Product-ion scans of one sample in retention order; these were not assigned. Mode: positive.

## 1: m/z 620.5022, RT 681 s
mzs = [95.0831, 146.0616, 146.1048, 149.0984, 173.0800, 174.0931, 188.1058, 201.1180, 201.9903, 202.1234, 216.1392, 217.1508, 276.0673, 287.1463, 317.2237, 325.1781, 359.0700, 363.2175, 421.2526, 544.3284, 550.4285, 555.4648, 559.4330, 560.4438, 565.4289, 576.4465, 577.4445, 578.4479, 597.3312, 601.4739, 604.4736, 605.4713, 617.4683, 618.4342, 618.4904, 620.5039]
intensities = [16, 15, 17, 14, 28, 41, 63, 14, 16, 58, 34, 17, 17, 15, 19, 14, 14, 17, 15, 14, 14, 16, 23, 17, 16, 62, 46, 16, 15, 19, 122, 31, 48, 25, 30, 1000]

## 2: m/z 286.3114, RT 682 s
mzs = [135.1189, 146.0735, 251.9137, 264.9999, 283.9889, 284.2034, 284.2904, 286.3081]
intensities = [83, 52, 105, 68, 55, 62, 77, 1000]

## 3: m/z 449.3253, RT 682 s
mzs = [95.0838, 97.0990, 121.0665, 130.1254, 137.1295, 139.1595, 155.0158, 163.0645, 177.0889, 179.1021, 183.0417, 187.0388, 187.1456, 201.0501, 235.1416, 252.9254, 294.9517, 301.0737, 307.2816, 324.7059, 335.1258, 339.2964, 385.3162, 401.2183, 406.2256, 412.3430, 414.0890, 418.2984, 429.3813, 431.2090, 433.3316, 433.3564, 447.2793, 447.3789, 447.4117, 449.3243]
intensities = [11, 12, 8, 8, 12, 14, 11, 8, 13, 9, 14, 17, 11, 12, 11, 11, 8, 12, 10, 15, 11, 10, 10, 14, 8, 8, 8, 8, 15, 11, 12, 8, 25, 12, 12, 1000]

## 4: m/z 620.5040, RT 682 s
mzs = [135.1187, 139.0837, 174.0910, 175.0984, 188.1073, 201.1173, 202.1233, 203.1300, 216.1421, 217.1431, 225.0730, 251.0931, 337.2511, 338.8531, 348.7450, 352.2546, 421.1470, 445.4959, 449.3299, 476.5788, 560.4639, 576.4457, 577.4464, 590.4313, 592.4666, 603.8179, 604.4670, 604.5951, 605.4732, 617.3405, 617.4673, 617.5461, 618.3870, 618.4576, 618.4835, 620.5025]
intensities = [17, 23, 49, 27, 83, 18, 63, 23, 25, 68, 18, 25, 21, 20, 20, 21, 19, 21, 46, 21, 28, 64, 20, 17, 30, 22, 127, 25, 71, 27, 56, 19, 25, 41, 55, 1000]

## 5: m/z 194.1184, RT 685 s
mzs = [110.0972, 135.0446, 137.0304, 137.0507, 194.1149]
intensities = [78, 255, 70, 111, 1000]

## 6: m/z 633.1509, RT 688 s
mzs = [135.1158, 148.0064, 151.0779, 170.1164, 184.0694, 185.1338, 188.0738, 231.2105, 240.8807, 243.1976, 281.2231, 282.0583, 283.0437, 311.0130, 330.2623, 331.2326, 349.2725, 351.2242, 355.2744, 361.2227, 368.3883, 372.1024, 424.3797, 447.1354, 460.7464, 521.4305, 599.4322, 616.5663, 630.4244, 630.4941, 631.3603, 631.4359, 631.4989, 631.6050, 633.1517]
intensities = [90, 97, 75, 86, 82, 116, 79, 127, 86, 94, 79, 82, 75, 71, 94, 75, 79, 105, 75, 79, 82, 187, 161, 243, 131, 101, 97, 86, 169, 105, 221, 71, 401, 109, 1000]

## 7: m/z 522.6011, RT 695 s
mzs = [149.0265, 176.0636, 184.0714, 209.1560, 214.2538, 252.2744, 264.2783, 270.3153, 271.3215, 284.7863, 286.1073, 314.3118, 350.3728, 353.7727, 354.0879, 355.2397, 366.2584, 376.6697, 378.1070, 385.2738, 428.3563, 455.3710, 461.3260, 462.8077, 481.2976, 503.4135, 504.5311, 505.4410, 520.2684, 520.5807, 520.9832, 522.6016]
intensities = [24, 25, 30, 24, 23, 24, 51, 89, 69, 23, 21, 26, 21, 34, 23, 30, 24, 40, 23, 13, 19, 23, 38, 18, 26, 30, 37, 19, 14, 45, 14, 1000]

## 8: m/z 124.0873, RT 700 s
mzs = [123.0940, 124.0383, 124.0880]
intensities = [147, 115, 1000]

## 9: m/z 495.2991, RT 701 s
mzs = [89.0600, 157.0877, 186.8864, 213.0573, 223.1462, 232.8060, 238.0227, 252.8766, 271.3222, 287.9565, 305.1995, 312.1608, 332.0948, 341.3116, 345.0629, 351.3468, 365.1375, 385.1397, 388.8165, 400.1342, 441.2263, 453.4934, 454.3447, 457.4142, 479.3841, 481.7721, 482.4722, 492.4095, 492.5511, 493.3495, 493.4914, 493.5386, 493.5756, 495.2964]
intensities = [14, 19, 17, 19, 11, 16, 21, 15, 16, 24, 21, 18, 9, 16, 19, 12, 18, 16, 17, 9, 13, 14, 18, 9, 12, 24, 10, 11, 16, 16, 13, 29, 15, 1000]

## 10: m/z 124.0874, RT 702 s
mzs = [123.0418, 123.0946, 123.9647, 124.0405, 124.0869]
intensities = [20, 208, 28, 260, 1000]

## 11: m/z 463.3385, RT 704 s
mzs = [126.0522, 155.0620, 155.8861, 159.0953, 171.1125, 179.1769, 217.0457, 225.0426, 305.1295, 319.9648, 337.1576, 400.8593, 415.2007, 416.2153, 416.3375, 424.1939, 424.2699, 445.6834, 461.2194, 461.3038, 461.4535, 463.3383]
intensities = [113, 62, 60, 74, 65, 48, 58, 60, 60, 31, 48, 46, 31, 48, 58, 31, 36, 65, 79, 58, 31, 1000]

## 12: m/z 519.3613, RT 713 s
mzs = [95.0865, 116.0536, 120.0844, 132.0837, 137.1343, 140.1138, 163.0476, 166.0868, 184.8899, 194.0644, 201.0955, 206.0658, 250.8486, 266.2841, 268.3039, 280.3096, 312.8396, 326.2888, 327.2855, 328.2634, 337.2782, 341.2001, 342.7858, 377.2534, 379.2700, 389.1645, 473.9122, 481.2659, 482.3898, 502.3251, 504.4007, 516.4047, 516.5482, 517.3712, 517.5084, 519.3631]
intensities = [131, 177, 111, 163, 229, 111, 301, 268, 131, 111, 177, 261, 209, 170, 516, 118, 131, 523, 301, 111, 177, 137, 131, 137, 124, 118, 144, 124, 144, 131, 177, 150, 163, 222, 183, 1000]

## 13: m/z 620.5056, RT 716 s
mzs = [87.0492, 130.0707, 161.1288, 162.9059, 174.0905, 185.0987, 188.1104, 202.1243, 208.1142, 216.1383, 217.1449, 223.1785, 243.9361, 252.1108, 253.1869, 285.2388, 321.1712, 337.2707, 337.9810, 363.3249, 379.2783, 485.3637, 549.4092, 550.4132, 576.4450, 580.4777, 600.4437, 601.4602, 604.4720, 605.4315, 605.4800, 617.3940, 617.4451, 618.4658, 618.5609, 620.5052]
intensities = [51, 32, 41, 42, 44, 44, 63, 132, 42, 74, 42, 34, 32, 37, 35, 34, 53, 39, 63, 32, 35, 32, 35, 35, 44, 48, 62, 38, 163, 35, 198, 55, 77, 133, 52, 1000]

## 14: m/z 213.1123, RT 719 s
mzs = [85.0567, 177.1630, 210.0917, 213.1158]
intensities = [133, 72, 49, 1000]

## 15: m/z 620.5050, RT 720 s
mzs = [95.0844, 125.0905, 142.9369, 180.0674, 202.1251, 237.1550, 245.9359, 262.1157, 277.2247, 279.2332, 293.2242, 300.2659, 301.2727, 309.1344, 354.1453, 369.3526, 450.6793, 477.3554, 571.4429, 577.4487, 595.3260, 596.5338, 600.4346, 601.4245, 604.4706, 605.4064, 605.4686, 616.5883, 617.4105, 617.5184, 617.5886, 617.7438, 617.9106, 618.2792, 618.4873, 620.5058]
intensities = [26, 34, 26, 32, 59, 51, 29, 25, 52, 25, 34, 29, 43, 30, 28, 35, 41, 147, 32, 45, 27, 26, 97, 35, 210, 70, 83, 47, 44, 58, 51, 30, 80, 40, 95, 1000]

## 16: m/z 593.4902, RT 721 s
mzs = [95.0855, 109.1083, 137.0599, 174.0907, 176.0719, 187.1521, 188.0288, 191.1045, 206.1322, 219.1873, 252.1085, 252.8772, 253.1407, 264.2702, 292.2968, 296.9897, 308.1173, 310.3053, 317.2030, 336.1655, 392.2385, 397.3885, 407.2682, 462.2899, 464.3109, 479.4279, 483.4406, 519.1387, 573.5241, 574.5614, 590.4239, 590.4586, 590.5485, 591.4408, 591.5638, 593.4924]
intensities = [73, 105, 61, 58, 56, 66, 58, 61, 61, 95, 66, 90, 66, 161, 165, 61, 122, 58, 61, 61, 85, 95, 92, 75, 56, 63, 58, 71, 97, 234, 141, 307, 92, 141, 66, 1000]

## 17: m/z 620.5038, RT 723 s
mzs = [85.1032, 95.0854, 109.0624, 109.0913, 198.0488, 202.1244, 213.0569, 217.1495, 230.1646, 270.2555, 299.2642, 302.2299, 335.1565, 337.2757, 342.2169, 418.3989, 451.3413, 459.2880, 477.3505, 477.7141, 540.0255, 564.4575, 573.4774, 578.4711, 591.4641, 600.4595, 601.4409, 604.4715, 605.4830, 617.3965, 617.4615, 618.4158, 618.4653, 618.5378, 618.8912, 620.5056]
intensities = [39, 36, 40, 43, 36, 83, 31, 46, 46, 35, 49, 43, 38, 67, 31, 45, 35, 36, 80, 43, 31, 34, 33, 33, 49, 44, 97, 175, 270, 43, 90, 68, 46, 41, 36, 1000]

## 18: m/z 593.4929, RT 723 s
mzs = [152.1536, 153.0915, 177.1662, 223.1301, 251.2500, 255.1966, 282.1161, 286.9687, 292.2729, 294.1195, 308.1341, 309.9295, 310.3085, 367.1865, 371.7872, 377.3156, 462.3000, 473.4538, 532.3414, 537.2972, 556.4576, 560.4109, 567.3427, 573.5192, 574.5618, 576.5635, 578.2142, 579.4520, 589.8574, 590.4487, 590.5336, 591.3541, 591.4166, 591.4543, 591.4926, 593.4904]
intensities = [47, 34, 51, 35, 43, 34, 35, 48, 56, 39, 95, 40, 39, 47, 42, 45, 39, 74, 42, 51, 35, 39, 39, 40, 56, 39, 45, 35, 45, 124, 72, 34, 55, 48, 48, 1000]

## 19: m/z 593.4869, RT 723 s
mzs = [109.0770, 163.0759, 173.0827, 174.0913, 212.9928, 254.0871, 264.2724, 267.1175, 275.1662, 279.1615, 282.2705, 292.2902, 304.2243, 308.0848, 308.1330, 310.3228, 322.1361, 336.1592, 424.7343, 462.3148, 474.9461, 491.7997, 522.3063, 547.4164, 567.2988, 574.5641, 575.5551, 576.5598, 582.2716, 590.4075, 590.4529, 590.8738, 591.4105, 591.4665, 591.5135, 593.4905]
intensities = [62, 54, 47, 54, 49, 53, 67, 53, 44, 54, 56, 118, 45, 51, 91, 71, 85, 93, 51, 44, 53, 44, 49, 49, 45, 76, 82, 53, 62, 94, 287, 49, 158, 145, 145, 1000]

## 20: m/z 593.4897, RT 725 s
mzs = [97.0984, 126.0904, 137.1263, 186.0759, 203.1765, 213.0770, 238.1253, 249.1363, 264.2685, 267.1227, 275.1459, 283.1555, 283.1968, 292.2969, 305.2599, 311.2980, 312.2617, 312.3213, 323.2501, 328.3347, 355.0725, 355.3475, 406.2378, 448.2875, 526.3058, 549.2766, 550.2954, 560.4585, 588.8306, 590.1980, 590.4133, 590.4506, 591.3475, 591.4686, 591.5607, 593.4961]
intensities = [49, 85, 43, 61, 49, 47, 53, 57, 43, 39, 51, 39, 69, 95, 65, 41, 67, 63, 45, 51, 43, 49, 43, 49, 57, 89, 43, 57, 41, 43, 199, 316, 93, 373, 73, 1000]

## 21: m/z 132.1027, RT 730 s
mzs = [86.0972, 87.0987, 109.0203, 132.1038]
intensities = [749, 121, 69, 1000]

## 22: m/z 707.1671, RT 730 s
mzs = [123.1181, 150.0427, 184.0741, 184.8989, 203.1797, 215.1444, 223.0666, 225.0557, 226.0386, 266.9957, 275.1811, 285.0178, 299.0656, 301.0567, 302.1919, 305.8692, 336.2276, 344.9955, 355.0667, 357.0635, 359.0347, 372.1042, 373.0954, 415.9340, 445.1197, 446.1296, 496.3354, 520.1603, 582.8870, 632.9377, 648.4048, 704.4069, 704.5363, 705.5261, 705.5758, 707.1680]
intensities = [46, 57, 240, 48, 42, 60, 51, 57, 59, 50, 44, 53, 40, 44, 50, 55, 70, 55, 51, 69, 44, 47, 57, 43, 43, 64, 47, 51, 66, 52, 64, 78, 47, 91, 74, 1000]

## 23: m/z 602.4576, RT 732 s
mzs = [146.9984, 151.0706, 160.0763, 173.0833, 181.1202, 195.0008, 198.9905, 204.1024, 225.0931, 257.2354, 258.0927, 294.1620, 305.2548, 310.1066, 321.3288, 322.1435, 324.1609, 324.2077, 334.1485, 348.1598, 360.1506, 364.1922, 376.1903, 391.2137, 404.2157, 419.3854, 446.2727, 447.2790, 474.2998, 503.3214, 516.3392, 587.4535, 599.4258, 599.4772, 600.4028, 602.4542]
intensities = [35, 37, 36, 36, 59, 37, 56, 58, 37, 54, 46, 41, 35, 41, 38, 62, 40, 71, 131, 67, 35, 37, 91, 48, 50, 71, 37, 36, 53, 40, 46, 44, 38, 96, 35, 1000]

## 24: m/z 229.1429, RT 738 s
mzs = [138.1747, 149.0718, 162.0703, 175.0997, 190.1425, 204.1031, 212.2362, 229.1422]
intensities = [48, 110, 141, 97, 101, 110, 123, 1000]

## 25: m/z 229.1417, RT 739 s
mzs = [90.9794, 131.0826, 148.0869, 155.1128, 184.8916, 204.1066, 213.1178, 227.1288, 229.1424]
intensities = [73, 54, 57, 40, 108, 124, 59, 38, 1000]

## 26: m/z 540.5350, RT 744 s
mzs = [87.0427, 105.0654, 205.1072, 223.0690, 226.2496, 252.2679, 256.2690, 263.2571, 265.2165, 282.2793, 283.2909, 284.2018, 284.2873, 285.2974, 298.3181, 299.3072, 300.2938, 306.9897, 309.7982, 310.3053, 419.3503, 444.3504, 490.4882, 497.2667, 498.2848, 499.2764, 500.2755, 520.5089, 537.2586, 537.3127, 537.4175, 537.5139, 537.5925, 538.3012, 538.5403, 540.5281]
intensities = [111, 83, 83, 111, 104, 184, 97, 87, 101, 490, 198, 101, 122, 139, 118, 94, 368, 83, 104, 108, 108, 80, 76, 448, 80, 580, 243, 83, 139, 90, 76, 101, 128, 139, 167, 1000]

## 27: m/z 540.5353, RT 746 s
mzs = [90.0567, 91.0563, 130.0311, 212.2428, 224.0668, 244.0465, 260.3228, 264.2624, 265.2140, 265.2660, 270.2758, 281.3111, 282.2774, 283.2882, 300.2934, 311.2249, 315.1458, 323.1503, 327.2667, 359.3050, 441.2155, 448.3852, 468.3481, 481.2428, 483.3724, 497.2747, 499.2783, 500.2858, 500.9887, 537.3476, 537.6127, 538.3760, 538.5005, 538.6047, 538.6873, 540.5308]
intensities = [91, 103, 66, 76, 60, 82, 76, 145, 73, 145, 73, 115, 438, 82, 495, 73, 100, 88, 76, 66, 88, 82, 63, 69, 66, 218, 616, 88, 91, 97, 115, 136, 181, 94, 133, 1000]

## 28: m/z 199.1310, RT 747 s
mzs = [139.0681, 146.0798, 180.0271, 197.1725, 199.1297]
intensities = [101, 94, 80, 87, 1000]

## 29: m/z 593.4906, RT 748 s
mzs = [121.1039, 133.0972, 134.0185, 175.1459, 193.1949, 195.1800, 202.1261, 217.1564, 218.0951, 226.0963, 237.9840, 239.0948, 239.1242, 265.1053, 292.2968, 295.1161, 308.1326, 310.3173, 311.3193, 331.8759, 337.1790, 355.3573, 434.0196, 434.2887, 438.1078, 451.4122, 473.4529, 518.2769, 555.5150, 575.5550, 589.4363, 590.4595, 591.3687, 591.4526, 591.5011, 593.4930]
intensities = [39, 33, 33, 42, 42, 49, 83, 77, 49, 38, 31, 36, 46, 33, 36, 46, 71, 58, 41, 47, 38, 33, 41, 39, 33, 33, 46, 60, 38, 69, 47, 146, 42, 58, 110, 1000]

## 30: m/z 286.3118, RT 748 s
mzs = [217.0889, 228.8968, 281.9021, 284.2807, 286.3104]
intensities = [123, 77, 39, 106, 1000]

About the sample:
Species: Mus musculus
MS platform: maXis
This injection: extract: ethanol-water (9:1); method: reverse phase C18, ESI positive, maXis Impact HD; material: feces
Dataset: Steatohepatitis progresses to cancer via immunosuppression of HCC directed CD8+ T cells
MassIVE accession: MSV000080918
